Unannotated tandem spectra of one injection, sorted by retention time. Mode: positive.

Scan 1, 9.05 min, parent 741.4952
195.0716(6.4), 221.0335(6.3), 225.1325(5.8), 240.0555(8.4), 241.0671(11.5), 284.8111(5.1), 327.2866(5.1), 599.4993(10.7), 600.5037(11.9), 603.5327(23.7)
604.5509(7.5), 724.2875(5.4), 739.6475(5.5), 741.4973(100.0)

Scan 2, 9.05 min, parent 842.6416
205.1086(20.7), 369.2554(27.0), 452.8654(13.3), 503.4238(22.5), 561.4664(13.9), 573.5222(16.4), 576.5062(19.7), 591.4225(20.3), 704.8987(16.8), 810.5917(13.7)
812.5070(13.7), 835.4082(13.7), 840.6179(27.9), 842.6481(100.0)

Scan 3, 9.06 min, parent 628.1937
223.0638(21.2), 225.0445(33.3), 266.9994(15.9), 268.9819(13.4), 281.0533(12.1), 285.0084(50.0), 286.0116(20.6), 299.0660(69.2), 300.0633(11.9), 303.0281(12.3)
355.0709(100.0), 356.0700(23.3), 357.0652(17.0), 359.0269(28.1)

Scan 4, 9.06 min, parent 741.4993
191.1429(9.4), 221.0408(9.7), 241.0733(8.9), 439.2192(9.1), 486.2000(7.8), 577.5098(8.0), 599.5016(24.7), 601.5157(32.4), 603.5535(18.2), 605.7911(7.8)
695.4595(9.2), 720.5389(8.9), 721.5249(18.0), 741.4918(100.0)

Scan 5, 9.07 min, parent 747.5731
193.0495(15.4), 223.0955(14.0), 287.1940(18.8), 394.8849(15.2), 587.8733(16.4), 603.5410(36.9), 604.5452(23.9), 605.5332(23.4), 606.5560(28.1), 633.4464(27.8)
635.4539(25.2), 744.5435(15.4), 745.5549(52.5), 747.5703(100.0)

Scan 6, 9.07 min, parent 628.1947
223.0636(34.4), 225.0430(34.3), 267.0010(15.0), 281.0521(10.8), 285.0094(42.7), 299.0620(53.5), 300.0625(14.1), 303.0206(12.2), 341.0179(10.7), 355.0707(100.0)
356.0692(32.1), 357.0693(19.1), 359.0282(38.1), 373.0861(11.5)

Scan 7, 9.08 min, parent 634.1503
225.0475(7.4), 226.0504(4.9), 227.0491(5.1), 268.9975(5.1), 287.0065(5.0), 299.0627(7.1), 301.0602(4.9), 305.0175(5.5), 355.0740(7.7), 356.0656(10.4)
357.0647(17.5), 358.0697(18.5), 361.0209(6.3), 634.1490(100.0)

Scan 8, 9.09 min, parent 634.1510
223.0677(5.0), 225.0420(5.4), 268.9938(5.6), 285.0096(5.9), 287.0045(9.5), 300.0621(14.6), 301.0540(7.2), 302.0543(7.5), 355.0630(8.6), 356.0723(8.9)
357.0690(23.2), 358.0703(11.5), 359.0641(7.4), 634.1490(100.0)

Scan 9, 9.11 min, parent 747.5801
184.0780(26.3), 293.0967(10.9), 297.1990(9.3), 419.2094(9.4), 478.6811(9.1), 542.6558(9.6), 575.5102(12.5), 603.5303(36.3), 604.5227(15.5), 605.5478(14.9)
635.4404(17.5), 743.4948(9.9), 745.5502(20.4), 747.5735(100.0)

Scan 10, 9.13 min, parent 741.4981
179.0309(8.9), 197.0818(8.0), 221.0443(13.4), 242.0785(7.1), 577.5147(6.3), 599.5161(6.1), 600.5223(6.0), 601.5114(11.0), 602.5289(7.4), 603.5311(19.8)
604.5311(7.7), 739.4600(5.6), 739.4991(6.2), 741.4921(100.0)

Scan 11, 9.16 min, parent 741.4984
195.0598(6.5), 221.0442(7.3), 223.0550(7.3), 241.0696(27.1), 264.2496(7.3), 265.2559(6.9), 442.2681(8.6), 598.5017(7.4), 599.5204(9.9), 601.5340(16.3)
603.5367(30.3), 627.4070(6.7), 722.4977(8.6), 741.4976(100.0)

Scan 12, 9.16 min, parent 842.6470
281.1133(15.0), 301.1256(11.2), 305.2076(14.0), 319.2226(16.0), 323.0614(12.5), 464.3123(12.4), 491.7766(10.7), 561.3344(11.6), 575.5032(21.3), 581.5513(11.6)
598.4831(14.4), 725.5305(13.0), 729.1093(11.4), 842.6461(100.0)

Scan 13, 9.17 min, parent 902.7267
198.8660(22.1), 254.8311(26.8), 268.0066(18.5), 283.9924(35.7), 345.0298(23.5), 427.3280(19.9), 458.2983(21.8), 599.4978(19.9), 600.5105(19.5), 602.5356(22.1)
604.2966(22.5), 604.5409(26.5), 623.4830(27.5), 902.7286(100.0)

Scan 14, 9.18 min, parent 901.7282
414.0065(15.1), 466.0885(12.3), 504.0991(11.3), 507.3557(10.5), 559.6415(11.4), 600.5098(20.2), 601.5128(14.6), 602.5179(13.4), 603.5250(10.5), 604.5299(10.1)
657.4518(9.8), 789.5322(12.1), 842.6424(10.8), 901.7348(100.0)

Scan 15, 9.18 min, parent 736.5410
184.0780(20.0), 221.0532(21.7), 313.2777(29.2), 331.1886(18.6), 453.2267(25.6), 550.3460(15.6), 575.5040(16.3), 579.3673(19.4), 581.3650(15.7), 586.5435(15.0)
593.3782(24.4), 594.4012(15.9), 719.5124(100.0), 720.5143(41.3)

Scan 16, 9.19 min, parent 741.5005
169.0511(8.9), 241.0682(29.3), 265.2443(16.6), 310.2913(11.5), 337.2702(11.8), 455.1795(8.4), 552.3294(12.2), 597.4882(17.6), 599.5091(11.5), 601.5207(18.6)
603.5428(28.3), 604.5428(9.4), 729.5498(8.7), 741.4986(100.0)

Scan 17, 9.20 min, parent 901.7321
184.0725(58.9), 275.9740(62.0), 283.9973(76.7), 322.0143(100.0), 342.7852(55.2), 464.1443(48.5), 470.7153(48.5), 515.1022(52.2), 569.1396(52.2), 590.2810(59.5)
599.4986(99.4), 600.5098(66.9), 601.5035(51.5), 820.7670(63.2)

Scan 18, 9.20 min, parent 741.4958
184.0814(5.6), 221.0450(6.7), 241.0682(24.6), 263.2452(8.8), 552.5019(5.9), 597.4926(10.3), 598.4917(6.0), 599.5023(10.3), 600.5110(5.7), 603.5306(27.3)
604.5394(9.9), 739.4550(8.7), 739.7325(5.7), 741.5021(100.0)

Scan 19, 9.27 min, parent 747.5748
325.2929(10.0), 339.2938(10.3), 356.9526(11.5), 397.3984(9.1), 603.5260(19.0), 604.5291(28.4), 605.5497(25.9), 606.5467(53.2), 607.4456(9.5), 607.5507(11.0)
635.4446(10.1), 708.1028(12.6), 745.5480(26.2), 747.5677(100.0)

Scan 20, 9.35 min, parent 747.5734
265.2501(11.9), 369.3591(9.2), 462.8957(8.1), 518.0913(10.1), 575.5125(11.4), 603.5242(22.4), 604.5410(18.2), 605.5463(30.3), 606.5451(10.3), 635.4506(17.1)
636.4590(8.8), 744.5261(8.9), 745.4756(8.7), 747.5768(100.0)

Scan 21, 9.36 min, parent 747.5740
184.0740(13.9), 264.2683(7.4), 308.2901(10.2), 509.3493(8.7), 551.4972(10.6), 603.5382(25.8), 604.5499(16.4), 605.5474(45.0), 606.5551(25.1), 635.4395(14.7)
660.4371(9.3), 670.4222(7.2), 745.5261(10.4), 747.5740(100.0)

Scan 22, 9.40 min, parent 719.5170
195.0024(21.9), 327.0750(26.2), 339.2861(18.7), 453.2187(51.8), 467.2370(39.4), 575.5030(81.8), 576.5027(66.0), 577.5212(25.4), 579.3642(81.7), 580.3636(23.3)
593.3845(54.1), 594.3763(30.7), 717.4344(41.6), 719.5130(100.0)

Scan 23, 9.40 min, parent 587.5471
184.8885(3.3), 300.8050(4.8), 364.3636(4.3), 387.2353(5.9), 399.2993(3.9), 401.0432(5.1), 433.2106(8.9), 457.1578(2.9), 506.8233(4.6), 564.3615(4.9)
587.5412(100.0)

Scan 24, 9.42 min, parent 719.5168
195.0053(25.2), 327.0777(29.8), 453.2231(79.0), 454.2271(44.4), 467.2385(31.3), 575.5051(100.0), 576.5023(89.7), 577.5156(64.5), 578.5065(20.2), 579.3574(42.4)
593.3729(76.2), 594.3738(21.9), 717.4536(28.0), 719.5120(91.8)

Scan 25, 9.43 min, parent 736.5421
327.3343(18.0), 364.3218(15.3), 367.8133(19.5), 396.2468(15.2), 453.2242(24.8), 579.3655(47.8), 580.3616(20.3), 593.3726(71.1), 594.3774(33.5), 597.4872(20.3)
686.9483(15.7), 719.5204(100.0), 720.5329(41.3), 734.6113(17.7)

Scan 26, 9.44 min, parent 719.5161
263.2314(18.0), 327.0775(40.0), 453.2194(72.8), 454.2144(16.1), 467.2314(22.6), 575.5015(96.3), 576.5073(41.9), 577.5065(47.3), 578.5133(20.7), 579.3620(34.4)
593.3789(40.8), 594.3964(25.3), 717.4401(23.0), 719.5155(100.0)

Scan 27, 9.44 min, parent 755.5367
184.0724(100.0), 185.0969(21.6), 276.8163(25.1), 389.2480(21.1), 575.5010(40.3), 576.5173(22.1), 580.4999(20.2), 589.5458(25.4), 598.4985(21.9), 616.5696(19.7)
709.1473(20.2), 710.5171(24.9), 737.4860(21.1), 753.5634(32.1)

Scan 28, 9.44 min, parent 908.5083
203.1228(20.4), 206.0248(20.0), 223.0729(17.7), 268.9958(17.1), 305.9802(100.0), 307.9984(20.0), 324.0335(17.1), 576.4852(24.7), 588.5305(19.8), 611.5703(21.2)
672.5357(18.1), 736.5684(23.3), 738.5009(22.4), 762.3766(18.3)

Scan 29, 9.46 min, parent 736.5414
311.1450(10.2), 315.2388(9.3), 376.0547(10.5), 575.5054(10.8), 579.3626(26.8), 580.3734(10.6), 593.3793(42.2), 594.3686(17.1), 597.4832(10.4), 603.4918(10.8)
719.5157(100.0), 720.5222(40.2), 721.5181(22.2), 733.5260(17.4)

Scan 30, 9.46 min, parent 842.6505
173.2246(12.6), 184.0769(13.9), 213.0726(14.6), 242.8855(14.2), 261.1337(14.2), 299.2584(14.4), 318.1241(16.9), 458.1398(11.5), 587.5074(13.9), 599.5029(17.9)
753.5134(14.0), 761.4872(12.1), 778.5198(11.7), 842.6458(100.0)

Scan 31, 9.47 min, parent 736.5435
239.1123(10.4), 454.2285(9.0), 552.5062(9.4), 579.3632(31.5), 580.3587(11.5), 593.3755(49.7), 594.3827(34.9), 595.3669(9.4), 597.5142(19.6), 719.5151(100.0)
720.5198(43.7), 721.5239(17.6), 733.3623(9.2), 734.5026(9.1)

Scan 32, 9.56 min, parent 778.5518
184.0735(45.4), 229.0304(8.3), 271.1501(8.9), 298.2920(7.9), 327.2834(8.7), 579.3564(24.9), 580.3795(13.4), 593.3762(13.3), 594.3878(19.3), 597.4836(9.5)
620.4671(8.9), 693.9992(19.9), 719.5148(100.0), 720.5190(28.3)

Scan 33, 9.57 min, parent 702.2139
223.0639(24.8), 225.0444(19.2), 267.0003(9.8), 281.0508(11.9), 285.0104(23.5), 299.0613(39.2), 341.0172(17.4), 355.0702(100.0), 356.0714(34.1), 357.0671(15.1)
359.0273(44.0), 361.0232(9.8), 371.1013(9.2), 429.0884(17.8)

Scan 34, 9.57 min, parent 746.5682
184.0725(33.3), 233.2272(23.1), 265.2596(40.6), 353.2983(20.7), 511.4480(15.7), 521.3052(24.3), 575.5100(15.1), 603.5345(100.0), 604.5558(42.7), 605.5483(72.2)
633.4251(28.6), 634.4296(14.5), 743.5191(23.4), 746.5622(81.6)

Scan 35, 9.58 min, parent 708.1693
299.0623(9.9), 301.0557(12.8), 302.0557(7.0), 343.0244(8.6), 355.0640(12.0), 356.0693(19.1), 357.0680(23.2), 358.0742(9.8), 359.0287(15.7), 359.0562(8.5)
360.0300(6.6), 361.0282(14.1), 362.0283(13.8), 708.1666(100.0)

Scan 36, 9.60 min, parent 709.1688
260.9559(5.8), 336.1831(6.4), 355.0736(8.8), 358.0680(10.5), 393.3093(7.5), 455.4714(5.8), 537.4924(12.8), 590.5256(10.0), 593.5416(8.2), 611.5041(6.2)
673.4250(5.5), 706.6167(7.2), 707.1686(100.0), 709.1649(25.9)

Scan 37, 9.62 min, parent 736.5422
221.0413(5.7), 327.0777(8.3), 467.2404(7.4), 549.4745(14.3), 551.5090(6.4), 579.3621(20.7), 580.3762(8.8), 593.3740(19.4), 594.3754(8.9), 597.4896(21.0)
719.5160(100.0), 720.5225(40.3), 721.5270(19.8), 733.5142(8.6)

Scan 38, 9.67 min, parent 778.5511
184.0713(31.2), 364.1915(9.1), 453.2177(16.1), 454.2248(8.3), 579.3665(34.4), 580.3680(17.1), 593.3807(58.7), 594.3702(10.8), 617.5797(8.3), 693.9963(14.5)
719.5194(100.0), 720.5193(56.9), 721.5502(25.9), 774.5286(13.0)

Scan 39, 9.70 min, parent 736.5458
198.9713(6.7), 299.9423(7.3), 327.0693(7.3), 363.1902(6.3), 453.2193(30.7), 467.2368(9.5), 575.5101(6.9), 579.3560(25.9), 580.3741(8.0), 593.3760(33.7)
594.3887(11.9), 719.5128(100.0), 720.5175(71.1), 721.5305(17.4)

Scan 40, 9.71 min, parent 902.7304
184.0757(14.1), 245.1118(12.7), 263.2391(18.8), 284.0157(12.3), 532.2338(13.6), 599.4960(18.9), 601.5045(30.6), 602.5427(14.3), 603.5308(25.9), 621.4830(19.5)
622.4875(22.3), 622.5275(22.7), 623.5016(18.1), 902.7310(100.0)

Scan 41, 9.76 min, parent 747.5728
184.0727(3.6), 195.0025(11.0), 242.0683(3.5), 265.2601(3.8), 341.3036(3.7), 603.5305(8.3), 604.5360(3.2), 605.5501(16.5), 606.5575(7.8), 635.4510(9.7)
733.5207(4.9), 744.4959(4.4), 745.5596(25.1), 747.5751(100.0)

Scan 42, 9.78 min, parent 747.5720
194.9995(3.9), 195.0614(3.7), 241.0732(4.7), 551.7388(3.8), 603.5380(16.9), 604.5427(5.5), 605.5509(9.9), 606.5568(9.3), 635.4420(16.3), 636.4552(4.2)
743.5080(5.1), 745.4940(3.7), 745.5551(18.3), 747.5704(100.0)

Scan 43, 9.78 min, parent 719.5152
239.2402(13.1), 327.0757(21.0), 453.2199(28.7), 454.2248(27.2), 455.2270(10.9), 467.2341(35.7), 467.2977(10.3), 575.5068(24.1), 576.5018(10.6), 579.3575(34.2)
593.3747(100.0), 594.3923(16.0), 717.4607(11.9), 719.5182(60.2)

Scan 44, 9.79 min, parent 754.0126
261.1744(50.6), 279.1950(81.5), 327.2862(57.7), 457.1931(60.7), 487.3849(53.0), 575.5049(66.1), 724.4853(51.2), 733.7490(54.2), 734.5386(79.2), 750.5750(100.0)
751.1762(63.1), 751.3303(61.9), 751.5415(55.4), 751.6056(67.9)

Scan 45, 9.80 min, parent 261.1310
184.0970(8.1), 201.1149(10.0), 202.1091(10.3), 226.9000(12.5), 261.1306(100.0)

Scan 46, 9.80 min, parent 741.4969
169.0553(2.9), 196.0703(3.5), 221.0465(6.5), 223.0617(8.9), 239.0559(8.6), 241.0677(17.2), 259.0885(3.1), 468.2281(3.4), 551.5005(6.6), 576.6516(3.1)
594.3771(4.2), 603.5341(8.9), 720.5255(6.5), 741.4957(100.0)

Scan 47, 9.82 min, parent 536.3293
253.0408(37.1), 254.0441(14.1), 270.3091(10.8), 271.0532(10.2), 271.3185(9.3), 282.2765(39.0), 283.2754(7.8), 309.1058(92.3), 310.1064(17.0), 365.1685(100.0)
366.1716(33.6), 405.2296(10.3), 499.2766(12.8), 534.5369(8.1)

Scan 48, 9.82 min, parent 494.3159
253.0409(53.4), 271.0515(8.8), 273.1380(10.3), 279.3068(11.2), 309.1026(100.0), 311.1098(10.6), 327.1104(16.3), 365.1687(37.5), 366.1697(31.9), 389.3745(11.6)
422.0250(9.8), 422.2295(10.0), 471.3277(11.0), 492.3162(9.1)

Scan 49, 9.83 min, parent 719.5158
327.0766(24.9), 328.0815(12.6), 453.2238(54.0), 454.2191(22.8), 467.2328(38.1), 468.2410(11.8), 551.5094(12.5), 575.4993(22.9), 579.3597(54.5), 580.3586(28.2)
593.3749(88.8), 594.3755(54.5), 595.3842(16.9), 719.5135(100.0)

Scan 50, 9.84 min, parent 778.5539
184.0732(14.4), 297.2936(6.2), 467.2435(5.6), 579.3600(24.7), 580.3617(8.4), 592.8187(6.6), 593.3740(52.6), 594.3802(8.4), 595.3813(8.7), 693.9943(8.0)
694.9859(6.6), 719.5150(100.0), 720.5203(53.0), 721.5258(17.5)

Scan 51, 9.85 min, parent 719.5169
327.0757(29.0), 453.2154(34.0), 467.2314(28.1), 551.5067(7.6), 576.5078(15.1), 579.3599(40.9), 580.3628(31.3), 587.5563(8.5), 593.3775(100.0), 594.3806(29.0)
595.3818(11.2), 716.7108(10.4), 717.4415(20.3), 719.5149(81.8)

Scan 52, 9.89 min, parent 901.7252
217.1075(8.3), 325.1924(9.5), 417.1983(13.9), 442.8703(10.1), 599.5103(37.4), 600.4894(10.4), 601.5120(15.6), 603.5334(23.8), 615.0615(8.4), 685.8654(9.7)
733.6454(8.7), 741.5146(10.7), 899.6775(8.5), 901.7333(100.0)

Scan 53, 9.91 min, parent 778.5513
184.0723(11.6), 284.9722(6.0), 355.0710(12.5), 453.2202(7.2), 467.2430(5.1), 576.4960(11.1), 579.3556(23.2), 580.3596(8.3), 593.3699(28.6), 594.3791(13.5)
693.9867(12.2), 719.5159(100.0), 720.5120(30.8), 721.5159(24.5)

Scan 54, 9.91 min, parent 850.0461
215.0351(6.4), 359.2588(6.0), 431.1805(5.6), 482.4845(7.4), 582.0432(5.9), 679.4603(5.3), 705.5156(8.7), 706.4918(9.5), 707.5025(12.3), 808.0011(100.0)
808.9780(12.3), 831.6296(9.5), 832.6582(9.5), 847.6302(7.6)

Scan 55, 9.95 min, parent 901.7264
225.1338(6.1), 245.1543(6.5), 322.0220(5.8), 322.2806(6.5), 338.2737(5.8), 402.3751(6.3), 417.1964(8.6), 598.5059(7.1), 599.5041(14.0), 600.5098(29.9)
601.5268(17.0), 621.4845(8.5), 622.4855(13.7), 901.7178(100.0)

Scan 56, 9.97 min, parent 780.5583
184.0724(10.5), 261.1625(3.6), 291.2321(3.9), 579.3464(4.4), 580.3826(4.4), 593.3617(4.1), 593.4026(4.6), 594.3799(4.9), 649.4073(3.8), 707.4626(4.1)
719.5145(100.0), 720.5181(51.1), 721.5236(11.2), 780.5633(4.1)

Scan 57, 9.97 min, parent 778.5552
184.0758(9.3), 315.1921(5.5), 320.0503(5.4), 453.2188(9.9), 454.2212(5.4), 467.2286(10.0), 579.3519(19.2), 580.3625(6.2), 593.3758(34.7), 594.3752(18.4)
694.0048(5.3), 719.5146(100.0), 720.5233(56.9), 721.5242(9.5)

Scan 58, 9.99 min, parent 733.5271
195.0052(10.6), 263.2396(7.1), 306.2806(8.1), 453.2093(8.7), 563.4967(13.3), 575.5182(11.5), 579.3737(12.6), 591.5255(12.1), 593.3775(51.4), 607.3826(7.2)
719.5129(100.0), 720.5118(21.8), 731.5056(8.6), 733.5341(30.4)

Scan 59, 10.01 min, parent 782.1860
184.0734(24.7), 281.0537(14.6), 287.0087(15.9), 299.0608(14.1), 300.0638(16.6), 355.0728(41.0), 356.0699(29.6), 357.0709(41.6), 358.0662(15.1), 361.0250(13.9)
594.3790(19.9), 719.5133(35.7), 720.5225(29.6), 782.1855(100.0)

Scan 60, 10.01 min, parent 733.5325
327.0796(33.4), 403.1282(11.9), 453.2274(13.0), 467.2296(14.2), 537.4843(12.5), 538.5367(11.7), 579.3557(46.2), 589.5573(16.8), 590.5546(13.0), 591.4920(11.7)
593.3768(66.9), 719.5161(100.0), 720.5300(18.3), 733.5325(34.1)

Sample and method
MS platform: maXis
Sample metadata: run type: standard; method: C18 reversed phase, ESI, maXis Q-TOF
Dataset: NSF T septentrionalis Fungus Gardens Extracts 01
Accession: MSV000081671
